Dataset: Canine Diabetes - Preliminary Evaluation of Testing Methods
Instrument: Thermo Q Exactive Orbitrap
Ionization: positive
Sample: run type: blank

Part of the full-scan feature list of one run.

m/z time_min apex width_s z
81.5203 16.59 1.4e5 3 -
112.0473 16.59 1.0e5 3 -
131.0220 16.59 6.2e4 2 -
92.5031 16.60 2.5e5 3 -
111.9865 16.60 1.2e5 6 -
131.4936 16.60 6.7e4 5 -
87.0916 16.60 1.5e5 2 -
84.0576 16.60 1.2e5 34 -
286.1465 16.60 6.2e4 1 -
116.5238 16.60 6.8e4 2 -
769.5905 16.61 9.3e4 2 -
413.2649 16.61 7.2e4 3 -
92.0061 16.61 1.0e5 4 -
769.6014 16.61 9.6e4 2 -
81.0447 16.62 2.3e5 1 -
149.0228 16.62 1.5e5 6 -
420.2500 16.62 7.3e4 1 -
99.0916 16.62 7.2e4 1 -
90.5258 16.63 2.0e5 38 -
83.0803 16.63 7.1e4 2 -
286.6430 16.63 6.7e4 1 -
131.5731 16.63 6.4e4 2 -
89.5065 16.63 3.1e5 2 -
70.9910 16.64 1.4e5 3 -
114.5179 16.64 8.7e4 4 -
125.5293 16.64 7.0e4 4 -
122.0219 16.64 6.0e4 2 -
140.0816 16.65 1.8e5 1 -
94.0399 16.65 6.5e4 4 -
167.9983 16.65 6.1e4 4 -
81.0447 16.65 2.2e5 4 -
111.9864 16.66 1.0e5 3 -
91.0083 16.66 2.9e5 3 -
409.7463 16.66 1.0e5 3 -
89.0080 16.67 3.2e5 1 -
111.0506 16.67 2.7e5 5 -
81.5203 16.67 1.3e5 2 -
112.0486 16.67 1.2e5 5 -
92.0063 16.67 1.1e5 2 -
83.0799 16.67 7.2e4 3 -
131.5725 16.67 6.8e4 2 -
92.5031 16.67 2.7e5 9 -
131.0222 16.67 6.3e4 4 -
70.9909 16.67 1.6e5 2 -
130.0347 16.67 7.2e4 4 -
223.0632 16.68 6.6e4 3 -
421.7607 16.68 1.9e5 64 -
409.2465 16.68 2.0e5 33 -
631.1915 16.68 9.2e4 3 1
339.1615 16.69 6.2e4 2 -
89.0080 16.69 3.5e5 4 -
89.5066 16.69 3.4e5 3 -
91.0083 16.69 2.9e5 2 -
110.9890 16.69 2.7e5 5 -
796.5796 16.69 2.6e5 61 -
408.7457 16.69 4.1e5 57 -
92.0062 16.69 1.1e5 3 -
633.1483 16.69 7.5e4 2 -
131.4943 16.69 7.0e4 5 -
81.5203 16.70 1.4e5 2 -
91.0083 16.70 2.9e5 3 -
94.0399 16.70 6.7e4 1 -
93.5030 16.71 7.3e4 3 -
110.8989 16.72 6.7e4 2 -
89.5066 16.72 3.5e5 3 -
112.0491 16.72 1.2e5 2 -
94.0650 16.72 1.2e5 97 -
434.2615 16.72 8.3e4 10 -
358.3668 16.72 2.5e5 6 -
398.7612 16.72 7.5e4 3 -
100.1119 16.73 6.3e4 2 -
84.0576 16.73 1.7e5 7 -
92.0062 16.73 8.9e4 1 -
126.0772 16.73 7.7e4 1 -
152.1179 16.73 6.7e4 1 -
85.0759 16.74 2.9e5 1 -
113.0705 16.74 1.1e5 1 -
359.3706 16.74 8.8e4 3 -
94.0399 16.74 7.7e4 2 -
110.8968 16.75 6.9e4 4 -
111.1426 16.75 9.0e4 1 -
125.5295 16.75 7.1e4 1 -
794.6076 16.75 3.6e5 58 -
406.7458 16.75 1.7e5 24 -
92.0062 16.75 1.4e5 1 -
110.8995 16.75 7.0e4 1 -
434.7619 16.75 6.5e4 3 -
423.2635 16.75 6.0e4 2 -
381.3506 16.76 9.4e4 13 -
110.9888 16.77 2.8e5 3 -
92.5031 16.77 2.3e5 1 -
111.9859 16.77 1.1e5 3 -
184.0727 16.77 1.0e5 59 -
185.9824 16.77 7.7e4 3 -
74.0600 16.77 3.9e5 10 1
81.5203 16.77 1.3e5 3 -
407.2472 16.77 8.6e4 7 -
130.0347 16.77 8.1e4 5 -
119.0894 16.77 6.9e4 3 -
92.0041 16.77 6.5e4 1 -
91.0083 16.78 3.0e5 5 -
111.0505 16.78 2.9e5 4 -
112.0484 16.78 1.1e5 8 -
116.5239 16.78 7.3e4 3 -
795.6122 16.78 2.0e5 58 -
70.9909 16.79 1.8e5 3 -
167.9981 16.79 7.6e4 2 -
97.5143 16.79 7.0e4 2 -
81.5203 16.79 1.3e5 1 -
770.5664 16.79 7.9e4 10 -
177.1131 16.80 1.2e5 35 -
181.0140 16.80 2.3e5 31 -
114.5179 16.80 7.3e4 4 -
422.2629 16.81 9.8e4 14 -
125.1072 16.81 6.8e4 2 -
762.5875 16.81 2.1e5 58 -
800.5401 16.81 6.8e4 2 -
790.6206 16.82 8.1e4 24 -
434.7619 16.82 6.7e4 1 -
111.0509 16.82 2.9e5 4 -
81.5203 16.82 1.7e5 1 -
83.0798 16.82 1.0e5 9 -
131.5722 16.82 9.9e4 8 -
71.0604 16.82 1.2e5 33 -
162.1022 16.83 7.4e4 5 -
109.0760 16.84 3.4e5 25 -
778.5330 16.84 8.9e4 16 -
93.5030 16.84 8.7e4 4 -
91.0082 16.84 2.6e5 1 -
145.9851 16.84 2.1e5 28 -
94.0650 16.84 1.6e5 11 -
84.0443 16.84 9.7e4 12 -
125.5293 16.84 6.6e4 5 -
72.0808 16.84 1.1e5 15 -
98.9608 16.84 7.2e4 10 -
80.0494 16.84 7.2e4 10 -
92.5031 16.85 2.3e5 2 -
123.0914 16.85 3.5e5 25 -
152.0464 16.85 2.0e5 18 -
137.1071 16.85 1.1e5 20 -
422.7606 16.85 9.8e4 20 1
229.0097 16.85 9.2e4 11 -
176.9524 16.85 6.4e4 2 -
89.5065 16.86 4.0e5 7 -
84.0576 16.86 1.7e5 4 -
91.0083 16.86 3.4e5 2 -
141.5280 16.86 1.2e5 21 -
183.0096 16.86 1.0e5 21 -
153.0442 16.86 7.1e4 1 -
108.0227 16.86 6.5e4 4 -
141.9831 16.86 2.5e5 229 -
89.5067 16.87 3.7e5 1 -
131.4940 16.87 8.7e4 6 -
139.5388 16.87 6.1e4 1 -
165.1131 16.87 4.1e5 120 -
89.0080 16.87 3.1e5 11 -
171.1488 16.87 2.9e5 567 1
330.2028 16.87 8.6e4 20 -
188.9780 16.88 3.2e5 117 -
185.9890 16.88 3.1e5 104 -
134.0317 16.88 1.6e5 17 -
130.5332 16.88 1.1e5 9 -
110.8967 16.88 6.6e4 1 -
434.7617 16.88 6.4e4 1 2
89.5065 16.88 3.5e5 2 -
805.5540 16.88 1.4e5 13 -
102.5354 16.88 1.4e5 8 -
215.9828 16.88 1.3e5 21 -
112.0491 16.88 1.1e5 2 -
83.0804 16.88 9.7e4 2 -
114.0912 16.88 9.6e4 23 -
131.5733 16.88 9.3e4 2 -
111.0509 16.89 2.6e5 3 -
182.0220 16.89 1.7e5 24 -
81.5203 16.89 1.5e5 3 -
227.0154 16.89 1.4e5 23 -
284.3305 16.89 7.5e4 7 -
114.5177 16.89 6.8e4 5 -
70.9909 16.90 1.7e5 5 -
92.0063 16.90 1.2e5 3 -
131.4937 16.90 1.1e5 2 -
81.0447 16.90 3.5e5 13 -
141.1021 16.90 6.3e4 1 -
71.0604 16.91 1.5e5 13 -
152.1180 16.91 6.6e4 1 -
106.0455 16.91 1.4e5 18 -
83.0799 16.91 9.3e4 4 -
89.5065 16.92 3.0e5 4 -
92.5031 16.92 2.6e5 5 -
92.0061 16.92 8.5e4 1 -
102.1276 16.92 7.4e4 6 -
432.7548 16.92 6.2e4 3 -
94.0650 16.92 1.4e5 6 -
110.0230 16.93 1.8e5 5 -
83.0401 16.93 1.0e5 6 -
105.9534 16.93 8.0e4 22 -
768.5917 16.94 2.9e5 27 -
70.9909 16.94 1.4e5 2 -
190.9778 16.94 1.0e5 31 -
325.9367 16.94 8.3e4 17 -
81.0447 16.94 3.3e5 2 -
804.5511 16.94 2.4e5 14 -
84.0575 16.94 1.6e5 2 -
74.0964 16.94 1.1e5 14 -
112.0488 16.94 1.0e5 3 -
126.0773 16.94 8.9e4 4 -
97.5144 16.94 6.9e4 2 -
102.0742 16.95 3.8e5 22 -
111.0510 16.95 2.3e5 1 -
102.0657 16.95 1.9e5 16 -
103.9550 16.95 1.8e5 27 -
434.7617 16.95 7.3e4 1 -
134.5295 16.95 4.1e5 18 -
91.0084 16.95 3.0e5 4 -
89.0081 16.95 2.8e5 4 -
143.0813 16.95 2.7e5 145 -
81.5204 16.95 1.8e5 3 -
90.9766 16.95 1.6e5 30 -
90.5257 16.95 1.5e5 4 -
92.0062 16.95 1.3e5 3 -
116.5239 16.95 1.0e5 5 -
140.0681 16.95 6.9e4 4 -
121.0152 16.95 6.2e4 1 -
84.0575 16.95 1.5e5 1 -
167.9983 16.95 8.2e4 7 -
407.2463 16.95 7.3e4 2 -
143.9583 16.96 2.5e5 223 -
84.0575 16.96 1.5e5 4 -
769.5963 16.96 1.4e5 22 -
104.1068 16.96 8.9e4 17 -
820.6192 16.96 8.8e4 5 -
184.0175 16.96 6.8e4 6 -
367.3354 16.96 6.8e4 4 -
792.5904 16.97 1.4e5 12 -
147.9833 16.97 9.5e4 22 -
110.8976 16.97 6.2e4 2 -
112.0493 16.97 1.0e5 2 -
772.5827 16.97 9.0e4 24 -
100.0756 16.97 7.8e4 17 -
270.3147 16.97 1.7e5 4 -
83.0804 16.97 9.1e4 2 -
398.7612 16.97 7.1e4 3 -
111.0514 16.98 2.4e5 3 -
122.0963 16.98 2.2e5 23 -
131.5734 16.98 8.3e4 2 -
212.1178 16.98 7.4e4 9 -
766.5730 16.98 2.8e5 10 1
92.5031 16.98 2.7e5 4 -
130.0348 16.98 8.5e4 3 -
102.0549 16.98 7.6e4 20 -
434.2638 16.98 6.8e4 3 -
93.5031 16.98 6.7e4 2 -
138.5410 16.98 9.6e4 20 -
123.0487 16.98 7.5e4 6 -
206.1396 16.98 7.4e4 5 -
83.0400 16.99 1.0e5 6 -
92.0063 16.99 9.1e4 2 -
793.5912 16.99 7.8e4 9 -
787.0273 16.99 7.1e4 3 -
119.0134 16.99 6.3e4 1 -
70.9910 16.99 1.4e5 1 -
816.6239 16.99 7.0e4 2 -
152.1180 16.99 6.8e4 3 -
91.0084 16.99 2.9e5 2 -
89.0080 16.99 2.4e5 1 -
704.5755 16.99 7.9e4 7 -
103.0501 17.00 1.9e5 1 -
353.2185 17.00 9.5e4 20 -
217.9791 17.00 8.5e4 14 -
94.0450 17.00 8.1e4 2 -
228.2682 17.00 7.4e4 20 -
119.0602 17.01 1.7e5 20 -
147.0913 17.01 7.4e4 2 -
160.0867 17.01 6.6e4 1 -
115.0864 17.01 4.1e5 1 -
86.0600 17.01 3.8e5 1 -
142.0973 17.01 2.7e5 1 -
119.0814 17.01 2.4e5 8 -
129.0654 17.01 2.3e5 4 -
76.0394 17.01 2.1e5 2 -
83.0801 17.01 1.6e5 4 -
123.0668 17.01 1.5e5 1 -
150.1026 17.01 1.4e5 4 -
139.0975 17.01 1.2e5 2 -
121.0509 17.01 1.2e5 10 -
104.0705 17.01 1.2e5 1 -
70.0651 17.01 8.6e4 1 -
125.1072 17.01 8.1e4 1 -
164.0934 17.01 6.3e4 3 -
139.0863 17.01 6.1e4 3 -
127.0863 17.01 2.1e5 2 -
175.0980 17.01 1.9e5 1 -
169.0843 17.01 1.6e5 3 -
141.0786 17.01 1.3e5 4 -
181.0840 17.01 9.0e4 1 -
97.0523 17.02 2.8e5 2 -
177.0768 17.02 1.8e5 3 -
137.0900 17.02 7.3e4 4 -
152.0817 17.02 4.4e5 5 -
114.0681 17.02 2.5e5 3 -
80.0495 17.02 1.7e5 5 -
94.0398 17.02 9.2e4 3 -
160.0740 17.03 4.2e5 3 -
84.0443 17.03 3.3e5 6 -
178.0845 17.03 2.8e5 4 -
162.0902 17.03 2.7e5 4 -
164.0814 17.03 8.6e4 4 -
200.0925 17.03 3.1e5 5 -
194.1159 17.03 2.4e5 3 -
139.0738 17.03 2.2e5 4 -
147.0664 17.03 2.2e5 5 -
150.0899 17.03 1.7e5 4 -
173.0819 17.03 1.5e5 7 -
188.0928 17.03 1.2e5 4 -
146.0711 17.03 1.0e5 5 -
115.0749 17.03 8.8e4 6 -
233.1262 17.03 8.4e4 3 -
214.1081 17.03 8.3e4 4 -
136.0503 17.03 3.4e5 4 -
135.0664 17.03 2.0e5 4 -
215.1160 17.04 3.1e5 4 -
159.0662 17.04 3.1e5 5 -
109.0396 17.04 2.2e5 4 -
97.0634 17.04 1.5e5 7 -
199.0848 17.04 1.0e5 4 -
164.1058 17.04 8.4e4 3 -
141.0658 17.04 1.6e5 4 -
72.0682 17.04 1.1e5 5 -
154.0923 17.04 3.5e5 4 -
191.0921 17.04 2.6e5 4 -
100.0522 17.05 1.8e5 5 -
79.0417 17.05 1.5e5 4 -
112.0505 17.05 1.7e5 5 -
195.1739 17.05 1.4e5 6 -
114.0783 17.05 9.0e4 2 -
175.1478 17.05 6.7e4 4 -
198.1066 17.05 1.3e5 7 -
193.1581 17.06 1.7e5 6 -
109.0632 17.06 3.8e5 6 -
164.1006 17.06 2.0e5 7 -
85.0524 17.06 9.3e4 4 -
189.1132 17.06 3.9e5 6 1
166.0853 17.06 2.5e5 5 -
101.0596 17.06 1.0e5 5 -
113.1029 17.06 7.0e4 1 -
115.0499 17.07 2.3e5 8 -
161.0944 17.07 1.5e5 3 -
123.1132 17.07 1.0e5 3 -
248.1135 17.07 1.3e5 6 -
177.1020 17.07 1.9e5 10 -
122.0473 17.07 1.8e5 5 -
175.0862 17.07 1.7e5 5 -
139.0692 17.07 1.1e5 7 -
127.0819 17.07 8.7e4 4 -
137.0581 17.07 6.9e4 6 -
137.0942 17.08 2.0e5 10 -
108.0382 17.08 1.6e5 7 -
106.0400 17.08 1.0e5 8 -
150.0976 17.08 9.1e4 8 -
120.0679 17.08 7.8e4 5 -
157.1220 17.09 6.3e4 2 -
110.0748 17.09 6.2e4 7 -
135.1166 17.09 1.5e5 8 -
124.0763 17.09 3.6e5 8 -
109.1008 17.10 2.2e5 11 1
113.0960 17.10 1.7e5 8 -
125.0582 17.10 6.4e4 1 -
168.0892 17.11 1.4e5 6 -
81.0644 17.11 1.1e5 2 -
85.0647 17.12 1.0e5 6 -
244.1376 17.12 8.7e4 5 -
107.0903 17.12 6.7e4 1 -
178.1127 17.12 6.1e4 1 -
127.1115 17.12 2.0e5 9 -
225.0975 17.12 1.5e5 7 -
166.0608 17.13 2.5e5 7 -
180.0890 17.13 1.7e5 9 -
134.0602 17.13 1.1e5 9 -
93.0403 17.13 9.1e4 3 -
125.0343 17.13 8.8e4 6 -
123.0429 17.13 2.6e5 5 -
81.0649 17.14 1.0e5 2 -
81.0258 17.14 9.6e4 5 -
181.0984 17.14 7.4e4 4 -
95.0854 17.14 1.6e5 9 -
149.0347 17.15 1.1e5 5 -
99.0508 17.17 9.2e4 4 -
176.0413 17.17 6.2e4 1 -
97.0633 17.17 8.8e4 6 -
152.1050 17.18 6.5e4 2 -
97.0396 17.18 2.2e5 9 -
148.0746 17.18 2.2e5 2 -
175.0979 17.18 2.0e5 3 -
166.1083 17.18 2.0e5 6 -
178.1075 17.18 1.5e5 2 -
121.0527 17.18 1.4e5 3 -
207.0869 17.18 1.2e5 6 -
104.0368 17.18 1.1e5 2 -
118.0522 17.18 9.9e4 2 -
126.0424 17.18 6.3e4 5 -
